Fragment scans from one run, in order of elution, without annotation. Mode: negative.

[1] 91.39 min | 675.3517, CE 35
215.1391;8052
216.1844;886
279.3417;10000
326.9651;342
413.4850;276
476.3507;1616
477.3711;1257
629.1876;266
657.5615;287

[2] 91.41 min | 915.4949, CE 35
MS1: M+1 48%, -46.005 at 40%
295.3120;850
350.4046;1376
483.2938;2334
553.4049;457
573.7486;899
644.6461;2458
741.8257;585
775.7521;4316
780.6234;1547
830.7643;1509
853.7758;2129
866.5828;3660
869.1337;10000
871.7819;4585
882.7002;1063
887.0748;2881
897.5786;5190

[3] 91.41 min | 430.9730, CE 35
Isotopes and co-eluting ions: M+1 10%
168.9949;9546
219.0243;253
231.0646;1497
268.9108;693
281.0746;10000
282.2814;399
339.3647;758
356.8852;203
373.4163;237
384.2191;631
385.1773;725
387.2975;314
412.7143;976
413.4365;422

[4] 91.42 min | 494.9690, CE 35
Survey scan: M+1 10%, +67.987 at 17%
256.2909;204
431.0355;10000

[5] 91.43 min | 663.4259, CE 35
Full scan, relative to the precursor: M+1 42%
187.0128;744
276.8377;1647
353.1639;768
410.0565;839
483.5760;3359
501.2762;1053
539.7589;1475
541.0674;1436
541.6827;2047
559.2183;6831
559.8423;1390
575.3719;978
599.8056;1622
600.5792;1083
617.3813;10000
619.0098;658
627.2762;1327
645.4309;2347

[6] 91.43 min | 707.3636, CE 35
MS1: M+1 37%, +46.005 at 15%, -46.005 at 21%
277.1743;1069
389.2366;818
399.4354;525
429.6769;832
483.2347;674
513.5080;563
534.4069;483
579.1507;595
588.2025;335
607.6397;417
625.0030;422
633.0256;334
635.0480;500
657.5852;1178
661.2269;10000
662.9074;1376
689.3393;1627
690.4557;2034

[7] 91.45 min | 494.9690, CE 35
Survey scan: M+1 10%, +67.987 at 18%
255.2644;1284
431.0359;10000

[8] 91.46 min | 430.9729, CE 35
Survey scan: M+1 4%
169.0062;7783
218.9305;540
231.0860;658
269.1248;862
281.0045;10000
281.9336;769
282.9641;254
291.3602;203
295.2997;205
341.3784;397
362.7063;239
385.3818;1104
395.1847;338
411.1331;372
412.2751;508
413.3268;1001

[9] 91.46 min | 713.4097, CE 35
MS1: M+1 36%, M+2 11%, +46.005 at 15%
277.1481;8579
304.2007;768
311.1889;830
409.1257;1128
445.8821;1238
447.2858;754
459.3061;1866
460.3555;727
509.4418;784
513.2890;10000
582.8943;794
628.9356;1228
663.6201;824
666.2331;2031
667.5642;5073
695.3444;2742
697.2772;852
706.2369;764

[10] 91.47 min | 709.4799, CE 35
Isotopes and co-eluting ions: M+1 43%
279.2393;10000
280.2660;3301
447.3906;1384
448.4261;280
664.2598;493
691.8525;578

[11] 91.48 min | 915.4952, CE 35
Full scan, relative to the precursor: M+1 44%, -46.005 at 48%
419.2150;1093
460.8081;1530
472.7489;638
485.2111;1669
537.0220;598
620.1418;1210
645.3886;1096
737.6520;1034
783.4028;1168
813.7341;1161
833.2966;1372
855.8572;2260
861.4446;1741
873.6669;5122
897.8701;3254
899.3882;10000

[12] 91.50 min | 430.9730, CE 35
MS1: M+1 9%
145.0457;484
152.9843;258
168.9609;10000
219.0329;324
230.8304;560
269.0210;485
281.0410;8237
340.2780;837
370.4287;296
384.2258;1072
385.2546;1052
388.3111;301
391.2270;531
398.2932;220
412.9383;2810
414.0174;359
427.3073;654

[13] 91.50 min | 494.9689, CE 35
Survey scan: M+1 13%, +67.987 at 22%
255.2827;1100
256.2260;216
431.1051;10000

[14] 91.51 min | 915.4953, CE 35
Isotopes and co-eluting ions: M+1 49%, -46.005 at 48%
572.3878;731
596.8585;1826
617.9455;7842
725.6254;3342
764.6033;519
791.0302;8633
831.8032;2474
835.9452;1965
843.6124;1024
844.7523;2120
870.1725;2559
872.5276;1036
884.5435;4497
888.7685;5938
893.0739;1388
898.6175;10000

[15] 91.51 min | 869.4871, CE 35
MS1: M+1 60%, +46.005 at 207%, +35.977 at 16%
277.3134;1908
287.1353;1166
305.2242;540
379.1194;6030
397.2866;10000
415.2900;4509
539.3060;465
588.1752;1576
591.1725;6963
598.3766;583
609.3249;4272
657.1444;4287
661.4996;441
675.3019;1396
755.2537;687
809.7370;605
833.0647;965
851.7566;915

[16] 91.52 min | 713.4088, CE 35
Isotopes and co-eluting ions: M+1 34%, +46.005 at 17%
282.2519;1859
313.2955;1385
359.4222;2277
431.3289;2396
443.0334;1261
459.1447;2141
478.6765;1682
513.2612;9893
555.1417;1605
627.3077;1628
665.9702;1110
666.7997;3567
667.5444;10000
677.6433;1415
694.8633;4023
695.7896;1624
697.8006;2108
698.5151;2842

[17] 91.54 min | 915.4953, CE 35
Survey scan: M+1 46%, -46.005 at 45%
428.1311;2025
489.4271;1454
521.4062;1166
606.4911;5674
617.3986;9233
641.8419;2441
656.6950;1068
658.0497;968
726.5174;4277
754.4860;4946
773.1229;4426
811.6323;3284
815.2734;1453
820.4009;2222
829.9147;7319
870.4712;7124
898.6197;10000
899.4386;6401

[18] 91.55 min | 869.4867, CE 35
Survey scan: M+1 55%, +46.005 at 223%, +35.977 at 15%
277.3244;4407
287.0815;1589
379.2594;9404
397.2918;6216
415.3413;3950
547.4668;2039
591.3198;10000
609.3766;3164
657.2535;7671
674.7095;2993
675.4482;2178
701.3865;1046
729.5883;905
745.1221;1227
777.1932;1339
781.0762;837
851.3544;3083
852.7272;977

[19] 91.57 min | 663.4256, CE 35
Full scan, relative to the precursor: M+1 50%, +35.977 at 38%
407.3369;7334
451.1061;2236
479.5315;2264
483.3513;5132
501.5920;3535
523.4655;4851
532.1909;1967
541.3643;1847
559.4598;9360
580.5529;1814
595.5925;1918
599.3043;4966
603.9197;1484
617.3416;10000
625.3785;1842
628.3829;3521
644.8861;5635
656.4204;2350

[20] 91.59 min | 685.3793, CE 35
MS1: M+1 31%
277.2700;10000
361.2145;369
513.1498;4678
563.2073;429
597.4394;217
601.6445;286
611.3640;316
620.4427;382
621.1135;2590
638.9188;2422
649.1503;775
653.3323;307
662.2326;244
666.7806;402
667.4543;995
668.6030;418

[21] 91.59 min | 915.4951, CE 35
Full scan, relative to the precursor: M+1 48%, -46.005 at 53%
388.9850;6416
547.4227;1573
548.4290;10000
569.1569;4595
660.3454;7251
668.4992;4004
739.2136;3801
786.3300;7344
790.2035;2467
794.1203;976
820.4313;1571
848.9451;3506
855.7459;1897
862.1124;2764
870.2637;3240
884.9730;2615
893.1208;1273
898.5169;4409

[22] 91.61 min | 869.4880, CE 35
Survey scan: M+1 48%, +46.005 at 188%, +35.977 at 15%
253.3192;486
287.2097;988
340.1460;539
379.1719;5122
397.2861;5381
415.2328;2520
443.7854;385
591.3795;10000
607.2781;385
609.3161;5176
657.2681;2045
675.1528;1775
806.3480;394
807.5563;446
827.1509;472
841.8719;417
850.7493;930
851.7319;1699

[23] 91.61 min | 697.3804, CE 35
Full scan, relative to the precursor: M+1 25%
253.2595;1349
291.3311;464
301.1137;355
324.2536;574
369.4123;755
416.2361;407
417.3716;778
425.3907;390
498.3451;451
499.7319;525
513.1516;10000
621.1856;593
630.1020;475
651.0500;8735
651.6949;877
653.3275;548
678.7320;970
679.4995;1005

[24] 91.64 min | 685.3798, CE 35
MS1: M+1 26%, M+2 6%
277.2220;10000
286.7263;354
381.1256;329
387.4431;509
432.4903;411
500.9052;277
513.1782;9365
553.6326;908
558.2817;533
621.1158;4292
639.0197;6841
639.6788;383
641.0231;410
649.2999;1331
652.6647;302
653.3946;313
667.5750;563
668.4590;312

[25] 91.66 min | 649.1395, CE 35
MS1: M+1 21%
248.9680;362
326.9797;391
339.2546;467
379.4470;333
395.3644;591
411.0977;594
469.2932;607
475.4169;706
522.2076;676
573.6524;1058
586.6825;833
594.4240;989
602.5710;2050
603.4311;1421
605.2993;10000
630.2938;2139
631.0449;2087
631.8324;445

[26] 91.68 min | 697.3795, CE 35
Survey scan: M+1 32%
253.1296;1129
255.1536;347
277.3085;10000
310.3623;282
319.2615;317
351.8514;284
375.3197;535
409.4389;350
451.2380;374
499.2369;307
513.1996;4307
539.5220;494
633.6336;378
637.5634;426
651.0550;2190
653.2757;514
661.2554;672
679.3358;872

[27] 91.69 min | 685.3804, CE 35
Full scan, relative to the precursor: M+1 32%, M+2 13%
277.2745;10000
327.2140;574
451.5245;457
460.3312;526
487.0026;911
513.2181;5337
621.0483;2776
625.3128;1061
637.7517;814
639.1096;3699
646.9598;670
649.3472;562
653.2551;2991
657.0988;1020
666.6827;718
667.4361;2637
668.5695;1702
670.4991;1405

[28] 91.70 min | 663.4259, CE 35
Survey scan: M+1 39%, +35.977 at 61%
285.1474;837
373.4418;1048
378.4377;984
401.6553;1110
447.0972;774
483.5463;1267
534.9226;792
541.6210;2401
559.6479;3813
560.6427;674
581.3972;2400
599.0328;882
602.6939;1780
603.5479;1805
617.1502;10000
619.1857;3037
626.3892;1296
645.7020;2612

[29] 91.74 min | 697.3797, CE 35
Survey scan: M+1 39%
277.1516;10000
278.3301;2607
377.1017;690
393.2730;917
409.3922;751
410.4302;556
437.5029;569
447.3621;679
514.0374;2837
539.3492;874
633.4808;918
638.4254;676
651.2195;1031
652.1292;589
654.2204;1122
661.2518;671
662.4865;1375
680.2296;1097

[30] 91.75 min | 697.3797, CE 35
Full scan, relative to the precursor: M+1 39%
249.2330;3489
277.3214;1801
278.2275;1493
297.2454;697
370.9081;956
392.4622;919
445.4987;1044
515.1447;710
553.5239;10000
554.1333;1298
562.8039;616
639.4217;1342
643.5280;735
652.1416;638
655.5174;633
680.3373;738
681.4915;3147
684.6486;638

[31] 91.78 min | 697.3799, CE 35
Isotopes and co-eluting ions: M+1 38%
253.2664;898
277.2067;10000
278.3062;2015
409.2972;626
419.2948;711
420.3151;648
513.9216;740
558.5223;571
571.1288;583
614.0594;689
634.5278;539
637.4409;550
651.2789;2625
652.1103;1902
679.3599;3101
680.0472;960
680.6536;967
683.9464;628

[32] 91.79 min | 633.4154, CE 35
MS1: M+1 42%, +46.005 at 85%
267.3195;317
284.9714;386
291.0552;370
349.1140;303
403.3062;380
435.2209;464
445.4080;1383
452.9854;287
461.3689;10000
463.3040;2551
521.5770;428
539.2009;1287
557.5092;2595
587.0045;521
597.5225;1028
614.8351;1281
615.4687;2661
616.1697;4084

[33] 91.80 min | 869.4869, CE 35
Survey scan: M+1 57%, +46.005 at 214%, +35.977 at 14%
277.3248;5879
305.0782;2086
379.2986;4312
397.3013;3511
398.2302;1761
500.5042;2487
587.9887;1726
590.9081;2155
591.5541;10000
609.5016;3069
610.5587;2346
657.2626;1713
675.4427;5000
676.2969;2209
767.3702;1862
824.6437;2294
851.5325;3489
852.3391;2910

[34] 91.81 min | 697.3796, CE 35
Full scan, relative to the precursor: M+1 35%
277.2840;10000
278.3464;2888
291.3656;1024
320.0308;985
375.3879;1567
410.3113;730
419.2303;1218
445.5396;1002
514.2661;1187
594.7647;1085
637.2673;1265
638.5934;902
651.5963;2346
652.7047;1230
653.8237;1670
662.4713;787
679.5904;3813
680.6490;1752

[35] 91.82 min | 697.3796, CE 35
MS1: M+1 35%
225.2826;607
249.2539;1837
278.2346;1976
319.2068;436
395.3773;518
405.4441;1066
417.2048;772
553.4931;10000
581.3842;560
615.1705;611
639.4646;410
652.5109;967
653.3777;1581
655.3784;784
663.5244;525
680.7776;735
681.5632;1284
683.7592;568

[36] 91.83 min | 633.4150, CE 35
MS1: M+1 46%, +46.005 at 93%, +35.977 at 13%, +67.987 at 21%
269.2349;460
374.0865;460
381.0450;593
425.7595;486
443.0860;463
445.4471;1465
461.5122;10000
463.3588;1278
481.2066;428
539.4453;1780
557.4612;4680
569.5283;385
575.5655;834
577.7689;439
586.8785;560
597.2827;841
615.2817;4746
616.2988;1758

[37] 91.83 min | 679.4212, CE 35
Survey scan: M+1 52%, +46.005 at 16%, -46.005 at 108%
375.1607;228
419.2420;202
477.3492;332
499.3691;232
633.3272;595
635.2914;10000
637.8351;202
661.0090;395

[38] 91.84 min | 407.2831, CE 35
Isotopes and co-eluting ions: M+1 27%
343.3023;730
349.2492;245
389.4213;10000

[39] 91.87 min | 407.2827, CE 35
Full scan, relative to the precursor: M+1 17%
389.3832;10000

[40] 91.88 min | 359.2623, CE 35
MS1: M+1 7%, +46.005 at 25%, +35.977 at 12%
341.3226;10000
343.2688;285

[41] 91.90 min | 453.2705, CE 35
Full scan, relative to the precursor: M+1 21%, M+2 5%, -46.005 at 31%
407.4234;10000
435.1559;350

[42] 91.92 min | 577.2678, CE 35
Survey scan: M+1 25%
165.0058;580
206.9205;1135
225.0333;10000
226.0179;408
277.3042;2100
299.1880;4065
317.0315;1078
329.1909;887
357.0243;958
484.4136;404
489.5677;818
508.4570;395
514.4938;453
515.5438;713
533.5526;2827
539.2577;633
541.5987;2251
559.1840;1068

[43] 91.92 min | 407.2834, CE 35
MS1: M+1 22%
329.3214;280
343.3364;638
349.3754;201
389.3409;10000

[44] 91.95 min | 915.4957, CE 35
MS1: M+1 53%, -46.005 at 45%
269.0615;1199
352.9284;1014
553.0165;1440
579.3022;3621
616.0728;966
625.9552;1199
685.0142;1991
705.6348;4570
833.0689;4385
843.4739;1940
847.0272;1385
858.9487;1896
861.5921;3677
869.5633;7441
870.5695;3528
871.6312;1426
873.7773;1525
897.5397;10000

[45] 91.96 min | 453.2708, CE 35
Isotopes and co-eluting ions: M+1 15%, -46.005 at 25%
407.4057;10000
435.0190;668

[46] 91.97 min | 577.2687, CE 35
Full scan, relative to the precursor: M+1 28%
164.9935;952
183.0261;753
196.0181;696
206.9454;1495
225.0339;10000
243.1162;2642
245.1626;1056
299.1024;6558
409.2014;606
476.3137;543
521.7075;529
530.9211;818
533.6787;637
539.2186;635
541.5695;1315
549.2147;1115
558.8080;1359
559.5415;603

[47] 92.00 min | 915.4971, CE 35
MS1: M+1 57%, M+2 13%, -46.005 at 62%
432.2675;9907
585.3790;10000
604.7198;4485
713.6381;2144
750.0765;2712
771.0911;7583
778.0179;2708
799.8128;9868
825.0630;1600
848.0104;5088
850.9466;2144
859.7289;2135
870.7383;1602
871.7082;2859
877.3096;4375
882.9809;2235
896.7289;8223
898.0190;1967

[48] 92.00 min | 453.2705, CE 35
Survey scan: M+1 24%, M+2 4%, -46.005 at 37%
407.3366;10000
435.0702;376

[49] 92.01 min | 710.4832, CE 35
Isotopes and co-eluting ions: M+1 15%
279.2965;10000
280.3077;2272
447.2880;882

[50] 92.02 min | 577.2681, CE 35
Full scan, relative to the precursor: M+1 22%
164.8383;699
182.8481;866
207.1513;1246
225.0189;10000
243.1416;2123
277.2322;3655
299.0661;8203
312.9560;597
317.2007;1869
327.2029;838
432.4822;883
450.4682;739
479.3409;599
517.3816;1021
520.5262;681
521.4830;991
533.4628;879
559.8393;798

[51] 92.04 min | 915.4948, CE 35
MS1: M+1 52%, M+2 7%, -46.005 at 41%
347.2213;1962
484.2826;1604
489.7186;3586
605.3144;4995
614.5721;2664
645.8569;8579
663.6058;3494
725.3716;2112
735.1188;8223
777.6439;3115
823.3264;2915
831.1840;2208
837.6777;1606
855.6114;5977
868.7388;10000
883.6046;2722
897.5770;7754
906.0162;5610

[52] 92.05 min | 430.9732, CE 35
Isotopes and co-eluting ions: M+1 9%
144.8708;2583
167.0459;652
169.0199;6006
212.1862;445
231.1415;698
269.0103;2590
281.0658;10000
339.2787;724
341.2952;603
342.3599;697
371.2557;472
382.9777;641
384.3896;1066
385.2192;2195
387.3426;526
391.0001;927
411.4969;1278
413.1191;2363

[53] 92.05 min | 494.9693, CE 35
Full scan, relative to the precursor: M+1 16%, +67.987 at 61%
431.0992;10000
456.3126;350
477.4353;224

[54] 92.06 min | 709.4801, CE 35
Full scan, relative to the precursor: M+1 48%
279.2945;10000
280.3177;3213
447.3060;1213
448.4679;391

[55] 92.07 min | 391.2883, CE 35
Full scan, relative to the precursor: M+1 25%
276.1407;333
303.3101;234
309.2205;361
337.3120;695
345.2395;10000
347.3055;262
373.3302;2554
374.3963;629

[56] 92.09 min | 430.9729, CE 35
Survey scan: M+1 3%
144.9965;3145
160.9674;599
169.0176;5659
218.9405;737
269.2009;2983
281.1037;10000
295.2609;868
339.1111;1129
383.0694;746
383.9522;602
385.3037;790
394.6571;624
396.8687;580
411.2731;850
412.6742;3137
413.4542;2551
414.2089;767
415.1118;854

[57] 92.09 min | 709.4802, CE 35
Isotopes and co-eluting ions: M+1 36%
279.2305;10000
280.3408;2866
387.4080;222
429.6747;224
447.3092;1370
448.3979;245

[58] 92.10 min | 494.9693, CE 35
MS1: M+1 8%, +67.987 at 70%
431.1092;10000
456.3196;220
477.5236;233

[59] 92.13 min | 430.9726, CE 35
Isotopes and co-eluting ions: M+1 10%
145.0244;1700
168.9116;6011
219.0649;1172
257.2926;1924
268.1717;723
281.0942;10000
339.9793;1743
361.0378;578
366.3864;916
367.1177;809
369.2001;586
384.0439;1262
385.2733;2791
387.2316;1306
411.1956;1232
412.1762;1292
413.1665;6094
414.7586;637

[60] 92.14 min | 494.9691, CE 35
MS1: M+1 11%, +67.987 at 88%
431.0803;10000
476.4394;240

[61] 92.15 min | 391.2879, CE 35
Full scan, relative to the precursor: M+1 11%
276.2288;878
316.9294;301
327.3703;1460
337.3572;218
345.1948;10000
347.3321;227
373.2803;3743

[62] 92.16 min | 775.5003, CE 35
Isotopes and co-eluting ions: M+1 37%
267.1489;222
285.2377;333
287.2775;934
291.1589;323
345.3088;255
413.4238;4724
431.3338;1824
469.0598;215
481.5853;308
487.4214;6328
505.4235;10000
507.5812;259
527.2362;373
537.6419;236
729.3747;511
757.3355;497

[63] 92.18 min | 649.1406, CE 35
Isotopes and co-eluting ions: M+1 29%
215.1633;513
298.1944;526
413.6589;427
465.4140;1283
547.6872;1111
563.5286;944
587.7961;431
589.5142;461
595.2769;594
602.2913;496
603.3202;1073
605.2834;10000
607.6902;452
610.6373;418
612.9948;1268
630.2858;758
631.2570;912
631.9365;1119

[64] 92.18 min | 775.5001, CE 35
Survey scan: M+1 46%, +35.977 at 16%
287.3272;903
291.2788;715
345.3443;208
413.3397;3779
415.4554;479
431.3302;3369
433.1400;273
443.3051;213
487.4728;10000
505.3674;9434
507.2119;241
565.4083;283
671.2175;326
696.5956;238
702.2690;734
729.6326;789
731.4490;266
757.5032;250

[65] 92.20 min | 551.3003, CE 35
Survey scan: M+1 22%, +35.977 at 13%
163.0019;240
164.0849;337
329.3569;261
389.9340;218
391.0303;247
431.4053;10000
467.4932;430
492.2446;207
505.2003;370
507.4028;361
533.2579;934

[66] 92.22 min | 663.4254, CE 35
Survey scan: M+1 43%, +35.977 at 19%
393.6995;792
483.4588;2476
501.4029;1156
523.5087;1182
541.4003;5288
559.4719;3755
578.9327;773
579.6441;1431
581.3882;953
583.2314;958
593.3585;886
599.2634;6138
616.6910;2467
617.4615;10000
619.6854;1340
627.2237;803
644.7386;1135
647.2083;547

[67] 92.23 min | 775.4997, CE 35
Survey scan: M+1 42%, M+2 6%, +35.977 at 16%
249.1195;218
253.1087;308
285.2112;401
287.3100;1144
413.3561;5615
431.4152;2971
487.3809;10000
505.4483;9609
507.4399;785
573.5060;301
675.6097;213
683.4199;280
729.1699;321
757.5601;638

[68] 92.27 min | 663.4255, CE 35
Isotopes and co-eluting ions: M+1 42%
347.3690;1785
393.4346;1165
480.9496;843
483.5870;2101
509.5657;1339
523.0112;903
535.5854;858
541.5251;4004
559.3558;10000
561.2424;771
581.2687;1134
599.3251;1952
617.0021;5547
617.6339;4263
618.8115;1261
621.8259;967
635.9602;887
644.8901;779

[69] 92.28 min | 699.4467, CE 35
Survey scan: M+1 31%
445.3338;213
535.4699;729
553.5302;10000

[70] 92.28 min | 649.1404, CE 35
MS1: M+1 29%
368.4201;482
402.3081;704
464.3088;388
479.5047;1089
560.7252;384
572.5373;417
581.1202;461
585.8105;429
587.8994;925
590.6496;363
594.5494;665
602.5682;399
603.6061;920
604.7492;1426
605.3616;10000
612.5955;350
631.1345;1766
632.7614;718

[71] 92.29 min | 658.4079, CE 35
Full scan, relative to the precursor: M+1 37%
201.2003;10000
277.3450;3652
331.2456;514
398.4274;380
410.9216;272
416.0620;211
458.5599;270
474.2712;1938
574.6599;302
594.1315;755
595.3909;484
612.2729;554
625.8217;359
640.2141;1805
640.9292;376
642.3688;252
644.8805;389

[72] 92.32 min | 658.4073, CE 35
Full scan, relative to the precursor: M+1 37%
201.1745;10000
277.2409;5859
311.3515;218
398.0787;566
462.3403;256
474.4438;1688
503.7229;203
508.1966;576
554.7944;292
586.5864;202
591.5450;271
608.6523;660
612.4776;549
614.7110;443
620.9257;496
626.2335;283
640.3792;1121

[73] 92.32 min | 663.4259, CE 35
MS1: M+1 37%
316.9750;1104
353.3247;1192
393.2217;1218
407.2946;1167
444.4462;1495
483.3384;4443
523.3795;1796
541.2590;7671
559.1234;10000
578.3146;1196
581.4742;2756
599.3944;9204
617.2277;6006
619.2675;4316
620.6144;1168
627.3941;2461
645.4507;3091
646.6137;1465

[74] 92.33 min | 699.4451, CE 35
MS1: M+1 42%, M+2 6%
535.5795;558
553.5108;10000

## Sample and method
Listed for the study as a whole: Petroselinum crispum, blank sample
Mass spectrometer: LTQ-FT (Thermo Fisher Scientific)
Sample: tissue: shoot; organism: Petroselinum crispum; cultivar: Paramount; treatment: cultivation shelf grown
Project: LC-MS analysis of parsley
